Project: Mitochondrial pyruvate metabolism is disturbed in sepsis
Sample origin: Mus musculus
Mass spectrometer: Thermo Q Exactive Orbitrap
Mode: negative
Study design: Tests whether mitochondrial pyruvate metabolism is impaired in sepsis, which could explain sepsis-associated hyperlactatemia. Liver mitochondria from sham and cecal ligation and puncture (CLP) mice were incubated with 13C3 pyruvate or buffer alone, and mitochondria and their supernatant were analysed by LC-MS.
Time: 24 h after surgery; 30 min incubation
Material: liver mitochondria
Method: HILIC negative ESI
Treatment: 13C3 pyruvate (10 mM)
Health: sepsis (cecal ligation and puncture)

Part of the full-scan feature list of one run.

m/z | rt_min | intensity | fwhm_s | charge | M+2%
115.921 | 24.61 | 2.5e7 | 3 | - | -
156.103 | 24.62 | 3.5e7 | 3 | - | -
212.075 | 24.66 | 2.6e7 | 10 | - | -
156.103 | 24.68 | 6.1e7 | 4 | - | -
115.921 | 24.72 | 2.7e7 | 5 | - | -
87.045 | 24.73 | 2.2e7 | 24 | - | -
156.103 | 24.77 | 7.5e7 | 5 | - | -
229.144 | 24.79 | 2.1e7 | 14 | - | -
141.092 | 24.80 | 2.6e7 | 4 | - | -
156.103 | 24.84 | 9.1e7 | 5 | 1 | -
115.921 | 24.84 | 2.6e7 | 3 | - | -
298.201 | 24.84 | 2.4e7 | 18 | 1 | 1
311.196 | 24.84 | 1.6e7 | 14 | 1 | -
141.092 | 24.92 | 3.7e7 | 3 | 1 | -
156.103 | 24.94 | 7.7e7 | 20 | - | -
115.921 | 25.00 | 2.7e7 | 3 | - | -
115.921 | 25.03 | 2.3e7 | 4 | - | -
280.191 | 25.05 | 4.5e7 | 24 | 1 | -
210.149 | 25.05 | 1.7e7 | 44 | - | -
256.155 | 25.09 | 2.0e7 | 16 | 1 | -
115.921 | 25.19 | 2.7e7 | 5 | - | -
312.216 | 25.32 | 3.5e7 | 14 | 1 | 1
87.045 | 25.33 | 2.5e7 | 14 | - | -
240.160 | 25.39 | 6.1e7 | 13 | 1 | 1
87.045 | 25.40 | 3.1e7 | 16 | - | -
115.921 | 25.49 | 2.4e7 | 10 | - | -
115.921 | 25.55 | 2.3e7 | 2 | - | -
115.921 | 25.59 | 2.4e7 | 7 | - | -
87.045 | 25.61 | 2.3e7 | 6 | - | -
212.075 | 25.79 | 3.1e7 | 69 | - | -
282.206 | 25.79 | 2.3e7 | 31 | 1 | -
115.921 | 25.91 | 2.7e7 | 14 | - | -
87.045 | 26.02 | 2.0e7 | 6 | - | -
115.921 | 26.05 | 2.6e7 | 3 | - | -
385.269 | 26.08 | 1.8e7 | 13 | 1 | -
115.921 | 26.13 | 2.7e7 | 7 | - | -
212.075 | 26.22 | 3.3e7 | 28 | - | -
198.186 | 26.23 | 2.5e7 | 12 | 1 | -
87.045 | 26.23 | 2.1e7 | 16 | - | -
115.921 | 26.30 | 3.1e7 | 10 | - | -
141.017 | 26.39 | 2.4e7 | 9 | - | -
141.017 | 26.43 | 3.1e7 | 3 | - | -
115.921 | 26.47 | 3.6e7 | 10 | - | -
212.075 | 26.49 | 3.3e7 | 11 | - | -
87.045 | 26.49 | 2.1e7 | 12 | - | -
342.226 | 26.53 | 3.8e7 | 18 | 1 | 2
282.206 | 26.53 | 2.2e7 | 26 | 1 | -
210.149 | 26.53 | 2.1e7 | 18 | 1 | -
212.075 | 26.57 | 3.2e7 | 3 | - | -
141.017 | 26.58 | 7.3e7 | 21 | 1 | 1
115.921 | 26.58 | 4.0e7 | 9 | - | -
130.944 | 26.58 | 2.0e7 | 121 | - | -
353.242 | 26.59 | 1.6e7 | 13 | 1 | 2
348.263 | 26.61 | 2.8e7 | 15 | 1 | 3
280.191 | 26.63 | 4.8e7 | 21 | 1 | -
115.921 | 26.68 | 4.2e7 | 3 | - | -
212.075 | 26.68 | 3.7e7 | 18 | - | -
87.045 | 26.68 | 2.2e7 | 19 | - | -
115.921 | 26.78 | 4.0e7 | 7 | - | -
115.921 | 26.81 | 3.8e7 | 2 | - | -
341.242 | 26.82 | 2.0e7 | 20 | 1 | -
141.017 | 26.87 | 4.6e7 | 10 | - | -
87.045 | 26.89 | 2.1e7 | 3 | - | -
115.921 | 26.91 | 3.5e7 | 3 | - | -
115.921 | 26.95 | 3.2e7 | 6 | - | -
87.045 | 26.95 | 2.3e7 | 26 | - | -
368.262 | 26.97 | 4.0e7 | 13 | - | -
367.258 | 27.00 | 1.8e8 | 13 | - | -
212.075 | 27.00 | 3.4e7 | 7 | - | -
141.017 | 27.03 | 3.5e7 | 7 | - | -
399.321 | 27.06 | 1.8e7 | 21 | 1 | -
115.921 | 27.09 | 3.1e7 | 9 | - | -
212.075 | 27.13 | 3.6e7 | 9 | - | -
141.017 | 27.15 | 3.1e7 | 15 | - | -
326.305 | 27.17 | 8.5e7 | 15 | 1 | -
115.921 | 27.17 | 2.9e7 | 3 | - | -
115.921 | 27.22 | 3.3e7 | 3 | - | -
212.075 | 27.26 | 3.6e7 | 14 | - | -
115.921 | 27.27 | 3.2e7 | 5 | - | -
230.175 | 27.27 | 2.3e7 | 14 | 1 | -
87.045 | 27.39 | 1.9e7 | 3 | - | -
115.921 | 27.47 | 3.4e7 | 10 | - | -
87.045 | 27.47 | 2.1e7 | 6 | - | -
369.274 | 27.58 | 2.5e7 | 15 | 1 | 2
212.075 | 27.59 | 3.8e7 | 13 | - | -
87.045 | 27.61 | 2.2e7 | 14 | - | -
115.921 | 27.64 | 3.0e7 | 5 | - | -
115.921 | 27.68 | 2.9e7 | 5 | - | -
282.206 | 27.70 | 5.0e7 | 15 | 1 | 1
326.305 | 27.71 | 4.7e7 | 16 | 1 | -
212.075 | 27.73 | 3.8e7 | 8 | - | -
115.921 | 27.80 | 2.9e7 | 7 | - | -
87.045 | 27.80 | 2.1e7 | 3 | - | -
87.045 | 27.84 | 2.0e7 | 17 | - | -
115.921 | 27.86 | 3.0e7 | 4 | - | -
212.075 | 27.90 | 3.9e7 | 10 | - | -
115.921 | 27.93 | 2.7e7 | 2 | - | -
212.075 | 27.98 | 3.9e7 | 5 | - | -
399.321 | 27.99 | 3.1e7 | 24 | - | -
115.921 | 28.04 | 2.7e7 | 6 | - | -
